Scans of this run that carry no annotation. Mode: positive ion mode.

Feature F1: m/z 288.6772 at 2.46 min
110.070 100
223.155 74
178.133 60
251.148 21
116.071 16
224.157 12
95.057 8
206.131 7
70.064 6
220.138 6
83.061 5
179.138 5
111.075 5

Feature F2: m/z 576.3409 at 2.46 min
223.156 100
251.150 80
211.144 62
183.150 45
229.153 23
110.070 22
326.206 21
116.069 15
178.133 14
224.162 10
327.210 10
138.065 7
252.146 6
184.158 6
461.286 6
212.147 6
244.135 5
130.065 5
245.121 5
316.151 5
230.155 4

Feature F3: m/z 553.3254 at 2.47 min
229.155 100
326.211 73
200.138 24
212.106 11
155.084 10
215.134 10
124.038 8
183.145 8
308.158 8
440.255 8
243.133 8
327.205 8
267.133 8
344.184 7
325.171 7
334.894 6
422.231 6
98.023 6
196.057 6
185.086 5
292.127 5
375.234 5

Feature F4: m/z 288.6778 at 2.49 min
110.071 100
223.157 52
178.134 50
251.150 20
116.072 17
70.062 14
224.159 9
86.095 7
179.137 5
95.061 5
83.058 5
111.073 5
206.127 5

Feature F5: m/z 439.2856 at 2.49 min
229.155 100
326.210 69
183.149 40
211.144 34
327.207 14
230.157 13
70.065 9
86.093 5
213.118 5
184.153 5
98.059 4
195.107 4

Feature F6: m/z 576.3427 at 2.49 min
223.156 100
251.151 79
211.144 74
183.149 48
110.072 35
326.208 28
178.135 18
224.158 12
461.284 9
229.156 8
252.153 8
116.071 8
184.152 7
212.152 5
206.127 5
439.285 4

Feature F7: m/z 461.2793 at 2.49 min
263.140 100
360.194 62
197.129 23
264.145 22
245.129 20
169.133 16
348.186 15
361.192 13
229.154 12
70.062 11
265.147 9
217.132 8
435.404 7
461.277 7
189.149 7
260.137 7
215.132 6
195.119 6
178.132 6
129.115 6
323.686 6
226.118 5

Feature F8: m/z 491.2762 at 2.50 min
245.130 100
229.152 47
120.079 34
136.075 24
217.133 18
246.131 17
227.103 14
154.073 13
235.141 10
344.180 8
230.159 7
263.139 7
70.061 6
247.137 5
98.061 5
199.105 5
236.144 4
135.115 4

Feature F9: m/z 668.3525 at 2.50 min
229.155 100
212.103 45
440.249 29
184.108 12
230.159 12
201.122 12
167.080 8
343.195 8
309.149 7
441.253 6
326.177 5
423.225 4
195.075 4

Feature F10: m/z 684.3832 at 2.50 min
230.112 100
243.134 79
356.214 55
215.140 26
229.158 23
427.292 16
213.088 15
231.100 13
86.095 12
329.187 11
251.149 10
185.162 10
682.300 10
244.133 9
357.217 8
449.819 8
260.158 8
681.337 8
314.164 8
440.258 8
312.186 7
115.083 7

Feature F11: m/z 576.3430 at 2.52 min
223.155 100
251.151 98
211.145 85
183.149 69
110.071 35
326.210 30
178.135 23
224.157 18
229.155 16
252.152 11
212.147 11
184.150 8
327.212 7
116.070 7
461.284 7
206.129 6
179.140 5
439.295 5
433.293 4

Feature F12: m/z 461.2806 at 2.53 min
263.142 100
360.194 82
223.156 40
169.134 35
197.129 25
110.072 20
251.146 18
361.203 18
264.145 18
229.150 14
348.193 10
285.127 9
420.229 9
126.055 8
167.118 8
183.148 7
383.253 7
422.231 7
187.106 7
374.247 7
170.135 7
192.053 7

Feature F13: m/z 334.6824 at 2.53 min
201.126 100
167.082 44
212.103 26
229.157 26
86.096 20
156.102 20
184.106 20
309.148 16
70.064 15
183.144 15
225.093 14
195.081 13
141.103 11
125.074 10
88.030 10
100.034 9
240.136 8
211.144 8
202.124 8
234.133 8
239.141 8
264.138 7

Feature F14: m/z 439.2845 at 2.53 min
183.150 100
211.144 98
229.155 83
326.208 47
212.146 16
184.153 12
70.062 11
86.095 7
327.209 7
230.155 7
116.073 7
324.225 4

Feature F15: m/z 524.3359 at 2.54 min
197.127 100
169.132 84
312.193 27
310.214 24
185.165 17
198.135 15
229.154 14
213.164 13
170.141 12
211.142 11
215.141 10
183.150 8
311.212 7
326.211 6
214.162 6
269.103 6
254.155 5
313.198 5
216.137 5
267.206 5
86.094 5
327.196 4

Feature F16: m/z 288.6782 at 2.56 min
110.072 100
223.156 48
178.133 39
116.070 13
251.152 10
70.063 7
224.159 6
179.136 6
111.073 6
93.042 4
86.093 4

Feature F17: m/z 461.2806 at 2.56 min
263.139 100
360.192 70
364.226 28
461.275 26
197.136 18
169.133 16
86.097 16
251.144 16
223.154 15
264.138 15
195.108 13
252.138 12
361.189 10
180.082 9
70.061 8
98.061 8
221.038 8
348.188 8
260.117 8
342.213 8
371.208 8
171.063 7

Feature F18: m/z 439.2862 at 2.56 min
211.146 100
183.150 78
229.157 22
184.150 10
326.210 8
212.147 8
70.063 7
86.096 6
324.233 5
116.072 5

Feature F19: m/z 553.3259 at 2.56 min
326.208 100
229.156 75
200.141 20
327.212 16
230.161 13
195.113 5
228.138 5
201.132 4

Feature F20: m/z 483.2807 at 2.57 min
215.137 100
308.190 61
211.141 43
183.148 42
195.112 32
216.139 30
294.183 27
312.198 27
409.251 20
289.145 18
296.680 18
427.276 18
426.273 17
316.196 17
451.254 17
212.105 16
98.061 16
126.085 16
440.253 15
169.134 14
391.240 14
392.227 14

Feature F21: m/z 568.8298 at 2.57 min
230.115 100
226.120 28
468.249 20
339.203 17
231.120 12
213.091 12
243.139 10
469.246 8
356.212 7
84.077 7
102.052 6
328.218 6
198.125 5
214.090 5
229.149 5
70.059 5
133.061 5
186.131 5
215.134 5
277.696 4
115.086 4
225.128 4

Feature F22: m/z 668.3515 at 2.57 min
229.156 100
212.103 33
184.109 20
440.249 15
343.199 9
244.131 8
326.183 8
230.157 7
201.122 7
323.182 6
211.146 6
341.183 5
377.213 5
227.103 5
202.119 5
429.202 4
441.248 4
479.131 4
195.072 4
309.148 4
427.711 4

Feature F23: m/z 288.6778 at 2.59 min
110.071 100
223.157 58
178.134 51
116.069 25
251.151 12
70.064 11
179.135 8
206.134 6
224.161 6
111.072 5
86.089 5
93.041 5

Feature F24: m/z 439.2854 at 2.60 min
211.144 100
183.149 96
229.154 27
326.209 13
212.149 7
394.192 7
324.226 5
345.673 5
184.146 5
98.059 4

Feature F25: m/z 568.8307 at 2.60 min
230.114 100
226.121 26
468.246 18
213.088 14
339.201 10
231.118 7
129.101 6
198.125 5
115.083 5
469.249 5
243.138 5
340.204 4

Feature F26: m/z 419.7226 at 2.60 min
155.082 100
230.112 81
217.133 57
183.150 49
337.220 31
252.135 30
245.128 29
70.062 28
213.088 28
240.173 25
365.215 19
188.143 18
399.197 16
338.216 14
120.084 13
138.125 13
136.080 11
400.216 11
371.205 10
167.087 10
307.026 9
253.140 9

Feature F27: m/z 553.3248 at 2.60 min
326.208 100
229.154 68
200.140 29
327.210 17
228.136 9
230.161 9
183.122 8
215.138 5
141.101 5
389.203 5
155.117 5
201.133 5
211.139 4

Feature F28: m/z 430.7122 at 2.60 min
216.123 100
159.067 30
359.206 15
337.227 15
217.130 13
160.069 11
423.182 10
263.138 10
99.039 10
155.089 9
387.201 9
304.152 8
71.068 8
183.088 8
264.142 8
390.135 8
251.129 8
208.108 7
227.097 7
279.047 7
70.066 7
284.192 7

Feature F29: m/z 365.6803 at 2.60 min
244.166 100
167.081 62
120.080 26
147.109 24
235.130 19
217.132 14
86.092 14
247.135 13
168.083 13
343.677 12
119.049 12
260.025 12
226.155 11
110.072 11
250.009 10
123.088 10
70.064 9
124.038 9
177.118 9
181.093 9
84.081 9
129.100 9

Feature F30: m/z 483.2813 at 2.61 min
215.137 100
183.150 39
308.198 26
391.235 26
235.110 19
294.187 19
284.146 18
169.134 18
367.215 18
197.121 17
211.145 17
217.125 16
267.186 15
124.116 14
418.742 14
227.106 14
351.675 14
352.154 13
106.051 13
169.059 13
155.081 12
304.129 12

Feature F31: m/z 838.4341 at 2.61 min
594.323 100
365.219 67
337.224 66
230.115 36
609.339 31
183.149 30
252.134 27
838.436 21
245.131 19
595.322 18
217.133 16
155.083 15
338.225 12
246.134 11
366.217 9
434.268 9
581.342 9
231.116 8
341.177 8
240.178 7
512.281 7
229.162 6

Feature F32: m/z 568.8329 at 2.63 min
230.115 100
226.120 40
339.204 19
468.244 18
213.088 12
231.117 12
198.123 10
129.100 6
227.123 5
70.063 5
440.248 4
243.138 4

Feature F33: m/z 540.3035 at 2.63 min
215.140 100
200.138 67
211.143 20
308.194 17
86.095 16
216.137 15
391.241 13
409.248 13
294.185 12
155.117 12
537.300 11
70.062 11
195.114 11
312.196 11
201.134 11
230.112 10
313.142 9
440.248 8
509.295 8
392.235 8
196.122 7
269.182 7

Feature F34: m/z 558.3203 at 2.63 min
360.191 100
263.140 86
361.197 19
264.141 15
195.112 11
171.148 6
229.153 6
70.063 5
199.144 4
167.120 4

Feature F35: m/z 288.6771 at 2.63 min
178.133 100
110.070 96
223.157 59
251.151 31
116.074 22
70.066 19
145.049 16
138.065 15
183.142 14
224.165 13
111.075 11
132.049 10
179.140 10
215.080 9
252.150 9
94.069 9
96.076 8
161.901 8
211.153 8
235.121 8
190.132 8
278.230 8

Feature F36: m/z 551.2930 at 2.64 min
229.154 100
326.209 98
327.215 28
200.138 25
389.206 18
437.727 13
86.097 10
183.146 10
215.139 9
228.134 9
211.139 8
155.116 8
141.099 8
391.218 7
195.105 7
325.187 5
389.718 5
230.145 5
380.699 5
251.098 4
235.149 4
237.124 4

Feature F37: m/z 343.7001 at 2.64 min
214.130 100
155.080 71
186.133 65
197.100 56
169.107 47
70.061 38
223.157 38
294.163 34
229.156 32
113.071 29
237.098 28
170.111 23
310.200 22
224.062 20
242.130 20
255.715 19
217.134 17
274.149 16
183.145 16
112.081 15
236.127 15
255.155 15

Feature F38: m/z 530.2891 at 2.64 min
229.156 100
155.082 30
127.087 17
120.080 12
230.158 11
217.132 10
286.174 7
383.222 7
399.208 6
284.127 5
183.146 5
287.174 4
227.128 4
246.128 4

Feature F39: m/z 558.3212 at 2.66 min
360.192 100
263.140 95
361.195 19
264.145 17
195.114 8
199.144 6
70.063 6
171.149 5

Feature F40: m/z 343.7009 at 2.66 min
214.129 100
197.102 44
169.108 40
112.087 36
186.131 28
155.082 27
229.152 24
70.063 24
311.180 16
183.148 12
249.132 12
217.137 12
142.101 11
127.086 11
215.138 11
198.107 11
170.116 9
187.132 9
157.112 9
274.153 9
139.100 9
154.101 8

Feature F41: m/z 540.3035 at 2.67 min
215.140 100
200.139 49
183.146 30
216.141 21
308.193 20
195.115 19
155.118 19
537.299 17
141.099 16
312.196 13
211.145 12
409.237 11
169.132 10
326.220 10
297.177 9
184.112 9
86.097 9
187.147 9
391.222 8
260.158 8
454.250 8
280.204 8

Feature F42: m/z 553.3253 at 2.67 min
326.209 100
229.155 82
200.139 34
327.209 13
228.130 8
230.153 7
155.119 7
167.117 6
183.121 6
360.191 4
86.091 4
213.120 4
437.737 4
70.061 4
126.053 4

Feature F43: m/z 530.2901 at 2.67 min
229.154 100
155.079 27
127.088 21
284.133 9
230.157 9
302.154 8
70.060 8
156.088 6
183.148 5
274.145 4
275.160 4
245.131 4
286.186 4
270.142 4

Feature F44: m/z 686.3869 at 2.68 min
229.154 100
197.097 73
245.118 50
303.146 46
413.237 44
169.105 43
573.308 43
669.375 41
213.088 41
70.065 40
411.197 34
217.132 33
195.121 30
411.792 29
261.130 28
335.653 27
263.148 26
269.117 26
527.262 25
333.170 24
362.183 24
345.167 24

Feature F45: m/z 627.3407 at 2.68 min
383.227 100
229.155 78
286.176 36
245.128 27
155.080 24
217.133 23
384.234 20
127.086 8
252.127 8
230.156 7
530.311 7
287.177 7
337.222 7
169.132 6
183.146 5
270.147 5
211.153 4
627.340 4
86.096 4

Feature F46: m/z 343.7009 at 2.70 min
214.131 100
169.108 99
197.103 68
112.088 55
70.064 52
186.134 46
229.155 42
157.109 34
127.086 27
120.080 24
155.081 24
311.187 22
217.140 22
183.148 15
86.091 13
274.152 12
138.054 11
110.072 11
113.078 10
141.109 10
91.052 9
200.127 9

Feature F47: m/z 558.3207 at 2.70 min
360.192 100
263.139 99
361.197 19
264.143 12
195.114 8
171.146 7
362.195 5
199.145 5
229.149 4

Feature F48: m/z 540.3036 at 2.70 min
215.140 100
200.138 85
183.146 65
212.110 32
167.116 25
211.140 21
244.137 20
201.126 20
426.262 20
313.146 18
155.118 17
126.055 17
136.072 16
195.113 15
199.104 15
213.168 15
294.177 14
169.136 14
222.094 14
308.194 14
141.103 13
409.238 13

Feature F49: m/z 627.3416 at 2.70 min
383.228 100
229.155 75
217.133 28
286.178 27
155.081 19
245.128 18
384.233 15
230.156 8
252.135 6
127.086 6
70.065 6
302.150 5
530.298 5
120.082 5
399.204 5
270.144 4

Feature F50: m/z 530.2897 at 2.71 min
229.154 100
155.080 25
127.086 15
230.156 10
284.141 8
217.136 7
302.148 6

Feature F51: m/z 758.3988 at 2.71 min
344.182 100
217.133 38
227.104 26
588.304 26
199.110 17
245.130 15
345.183 15
491.252 11
268.169 11
229.115 11
247.126 9
387.239 7
415.243 7
471.221 7
589.308 6
326.172 5
316.167 5
211.116 5
218.134 4
228.104 4

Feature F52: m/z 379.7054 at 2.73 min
217.134 100
245.127 53
199.109 38
171.110 37
268.167 33
70.062 33
120.080 32
227.100 32
229.120 31
102.053 29
218.135 23
72.079 21
169.101 18
183.116 17
326.173 13
84.040 12
252.170 11
209.097 11
219.135 11
246.133 11
170.134 10
237.108 9

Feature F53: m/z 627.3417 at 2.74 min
229.154 100
383.230 94
286.179 45
217.137 19
245.131 18
155.082 16
384.232 15
530.295 12
399.200 9
230.153 9
365.218 6
627.349 6
240.173 5
127.084 5
270.143 5
252.133 5

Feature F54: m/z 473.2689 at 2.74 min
229.157 100
217.135 25
245.128 13
120.085 11
211.145 7
218.143 6
230.154 6
183.155 5
263.148 5
376.232 4
192.097 4

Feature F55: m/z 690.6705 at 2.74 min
428.209 100
344.180 65
380.171 49
229.157 44
269.109 44
331.167 33
429.211 33
573.300 29
380.669 28
397.165 26
212.143 23
211.141 22
687.405 20
395.228 19
226.126 18
155.091 18
252.147 17
110.074 17
296.161 17
366.177 17
278.158 16
332.167 16

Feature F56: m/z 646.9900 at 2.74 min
229.154 100
344.180 50
428.211 42
235.116 37
266.128 35
500.231 31
363.682 28
363.180 27
155.081 26
331.161 25
226.118 22
217.136 21
468.250 20
84.040 20
127.087 20
246.133 20
395.237 20
323.169 18
195.108 17
429.206 16
199.114 16
377.222 16

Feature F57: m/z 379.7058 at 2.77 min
217.133 100
245.128 38
227.102 32
199.109 28
197.130 27
171.112 21
229.118 18
218.135 17
70.063 16
268.160 15
120.083 15
141.101 13
169.103 13
374.159 12
183.109 11
102.052 9
344.171 8
72.078 7
230.122 7
143.116 6
247.137 6
273.156 6

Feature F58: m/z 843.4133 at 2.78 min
843.421 100
229.155 47
603.349 41
744.345 25
504.270 22
601.287 16
215.133 15
217.131 15
247.119 11
70.067 11
530.290 11
343.204 11
272.168 10
344.183 10
378.167 9
231.115 9
591.314 8
173.128 8
410.190 8
227.106 8
341.181 8
177.126 8

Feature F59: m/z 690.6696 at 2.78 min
229.155 100
428.216 63
183.150 54
226.121 46
363.174 42
331.166 41
215.138 34
269.111 33
324.653 29
429.212 25
380.672 25
380.162 23
395.223 23
155.083 23
386.191 22
485.237 21
252.139 21
251.147 20
216.103 20
195.107 19
344.180 19
110.068 19

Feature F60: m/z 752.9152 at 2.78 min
215.139 100
453.242 40
169.134 33
226.120 32
229.151 32
489.230 29
340.161 28
425.259 24
261.127 23
344.185 21
316.188 20
227.104 20
263.144 20
197.130 18
331.163 17
530.297 16
198.131 16
537.312 15
409.245 15
588.299 14
326.198 14
216.141 14

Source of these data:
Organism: Pseudomonas aeruginosa
Mass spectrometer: microTOF LC
Preparation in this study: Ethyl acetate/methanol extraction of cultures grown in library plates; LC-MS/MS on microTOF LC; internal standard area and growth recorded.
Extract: ethyl acetate/methanol
Strain: PA14
Genotype: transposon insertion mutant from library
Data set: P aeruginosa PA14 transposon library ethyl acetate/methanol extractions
